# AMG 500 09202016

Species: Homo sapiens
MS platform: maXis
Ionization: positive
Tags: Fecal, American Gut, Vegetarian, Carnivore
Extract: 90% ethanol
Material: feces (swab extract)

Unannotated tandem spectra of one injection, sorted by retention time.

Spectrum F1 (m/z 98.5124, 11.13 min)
87.004 | 67
87.082 | 10
95.012 | 30
96.009 | 100

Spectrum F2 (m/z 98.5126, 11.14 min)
86.009 | 24
86.079 | 4
86.886 | 4
87.004 | 100
87.024 | 15
95.012 | 29
96.010 | 91

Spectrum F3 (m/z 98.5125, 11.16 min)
86.005 | 7
87.005 | 100
87.095 | 4
88.954 | 7
90.951 | 6
95.028 | 7
96.010 | 84

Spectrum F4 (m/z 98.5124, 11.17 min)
86.006 | 16
87.006 | 89
95.012 | 46
96.009 | 100
96.130 | 2

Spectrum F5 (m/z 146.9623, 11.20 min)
81.068 | 8
114.970 | 5
121.967 | 9
122.970 | 10
123.965 | 100
128.952 | 5
146.965 | 19

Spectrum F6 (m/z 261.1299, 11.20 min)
107.946 | 9
111.979 | 10
153.979 | 9
179.017 | 9
189.088 | 9
194.940 | 10
206.942 | 11
214.928 | 14
216.038 | 15
220.881 | 11
237.031 | 13
254.881 | 8
257.014 | 9
261.128 | 100

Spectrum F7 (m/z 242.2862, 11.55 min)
81.072 | 100
118.071 | 44
146.088 | 69
154.163 | 77
156.936 | 65
226.816 | 52

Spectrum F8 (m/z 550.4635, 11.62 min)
91.054 | 2
136.090 | 2
145.101 | 3
146.104 | 2
154.085 | 2
165.092 | 2
169.103 | 2
170.096 | 2
192.101 | 3
247.151 | 2
247.932 | 3
253.099 | 2
270.214 | 2
271.152 | 2
282.297 | 2
297.265 | 3
303.039 | 3
328.227 | 2
334.229 | 2
361.975 | 2
368.246 | 2
411.368 | 3
475.189 | 2
505.465 | 2
547.339 | 2
548.378 | 2
548.451 | 4
550.462 | 100

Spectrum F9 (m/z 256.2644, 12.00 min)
88.077 | 17
218.215 | 6
227.251 | 11
245.918 | 8
256.267 | 100

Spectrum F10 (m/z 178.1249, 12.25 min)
91.053 | 9
92.061 | 9
114.979 | 9
119.050 | 46
132.956 | 8
178.124 | 100

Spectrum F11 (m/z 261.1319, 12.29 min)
128.969 | 6
133.087 | 10
133.956 | 3
161.108 | 5
210.885 | 5
236.896 | 6
247.895 | 9
259.123 | 11
261.132 | 100

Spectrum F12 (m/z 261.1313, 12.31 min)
117.070 | 14
121.067 | 16
132.959 | 17
146.098 | 10
158.801 | 4
228.873 | 8
261.129 | 100

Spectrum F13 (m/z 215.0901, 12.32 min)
190.968 | 4
193.033 | 8
215.088 | 100

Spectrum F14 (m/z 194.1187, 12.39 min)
131.954 | 22
135.046 | 45
152.115 | 13
194.120 | 100

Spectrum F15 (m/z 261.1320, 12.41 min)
110.094 | 7
199.162 | 8
213.885 | 7
218.858 | 8
221.886 | 7
226.896 | 11
231.899 | 5
259.111 | 18
261.133 | 100

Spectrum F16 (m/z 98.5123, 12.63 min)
74.936 | 5
86.007 | 12
87.004 | 100
87.059 | 10
88.002 | 6
90.948 | 7
93.012 | 2
96.010 | 78
96.082 | 9
97.009 | 6

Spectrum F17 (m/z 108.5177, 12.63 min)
90.948 | 40
95.014 | 100
96.010 | 91
96.055 | 22

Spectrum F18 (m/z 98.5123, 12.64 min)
77.933 | 3
86.007 | 8
87.003 | 49
88.004 | 8
88.955 | 4
90.949 | 9
95.014 | 10
96.010 | 100
97.010 | 11

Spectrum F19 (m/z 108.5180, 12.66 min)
87.006 | 69
88.954 | 15
94.115 | 9
94.866 | 20
96.009 | 100
97.009 | 7
106.012 | 13

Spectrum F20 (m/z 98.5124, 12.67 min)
86.006 | 18
87.005 | 100
87.066 | 2
88.005 | 19
90.947 | 4
92.950 | 3
95.010 | 16
95.927 | 3
96.010 | 84
96.041 | 3
97.010 | 35

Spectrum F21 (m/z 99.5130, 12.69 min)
75.897 | 2
77.998 | 5
87.004 | 75
88.004 | 18
88.057 | 2
90.947 | 4
91.003 | 3
92.947 | 5
93.002 | 2
94.940 | 3
96.010 | 100
96.083 | 2
97.010 | 80
98.005 | 5
